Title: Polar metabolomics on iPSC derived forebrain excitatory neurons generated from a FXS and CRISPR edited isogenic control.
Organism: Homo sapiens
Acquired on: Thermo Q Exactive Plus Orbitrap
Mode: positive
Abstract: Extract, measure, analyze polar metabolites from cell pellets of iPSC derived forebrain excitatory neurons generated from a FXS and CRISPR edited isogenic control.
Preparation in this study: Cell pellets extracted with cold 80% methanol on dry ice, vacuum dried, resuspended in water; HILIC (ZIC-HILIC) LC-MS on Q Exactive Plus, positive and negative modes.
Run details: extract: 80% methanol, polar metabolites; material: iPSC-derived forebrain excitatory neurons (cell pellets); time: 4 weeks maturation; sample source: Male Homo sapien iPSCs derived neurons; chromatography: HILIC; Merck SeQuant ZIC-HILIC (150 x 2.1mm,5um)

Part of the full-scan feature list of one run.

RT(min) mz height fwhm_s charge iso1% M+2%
9.88 246.061 3.5e4 12 - - -
9.88 658.741 3.2e4 10 - - -
9.88 259.957 3.0e4 16 - - -
9.88 188.129 2.9e4 64 - - -
9.88 76.040 2.8e4 14 - - -
9.88 155.082 2.8e4 29 - - -
9.88 183.113 2.5e4 16 - - -
9.88 181.097 2.3e4 25 - - -
9.88 159.076 2.1e4 10 - - -
9.88 621.818 1.9e4 12 - - -
9.90 336.894 2.4e5 27 - - -
9.90 308.091 1.1e5 38 - - -
9.90 264.071 8.3e4 13 - - -
9.90 140.071 6.8e4 19 - - -
9.90 433.887 5.3e4 16 - - -
9.90 162.076 3.9e4 46 - - -
9.90 503.866 3.1e4 23 - - -
9.90 159.100 2.7e4 22 - - -
9.90 286.237 1.9e4 9 - - -
9.93 234.061 1.1e5 12 - - -
9.93 476.827 4.1e4 23 - - -
9.93 73.065 3.3e4 28 - - -
9.93 136.112 2.0e4 17 - - -
9.95 216.050 5.3e4 14 - - -
9.95 396.861 3.9e4 22 - - -
9.95 118.093 2.9e4 12 - - -
9.95 283.967 2.6e4 13 - - -
9.95 212.164 2.2e4 22 - - -
9.95 154.098 2.2e4 17 - - -
9.95 135.077 2.1e4 23 - - -
9.97 111.092 4.8e5 15 - - -
9.97 438.842 3.4e5 23 - - -
9.97 252.071 2.4e5 14 1 11 -
9.97 324.059 2.0e5 12 - - -
9.97 167.118 3.8e4 46 - - -
9.97 498.809 3.2e4 32 - - -
9.97 205.004 3.0e4 23 - - -
9.97 482.806 2.6e4 29 - - -
9.97 243.074 2.2e4 10 - - -
9.97 197.128 2.1e4 10 - - -
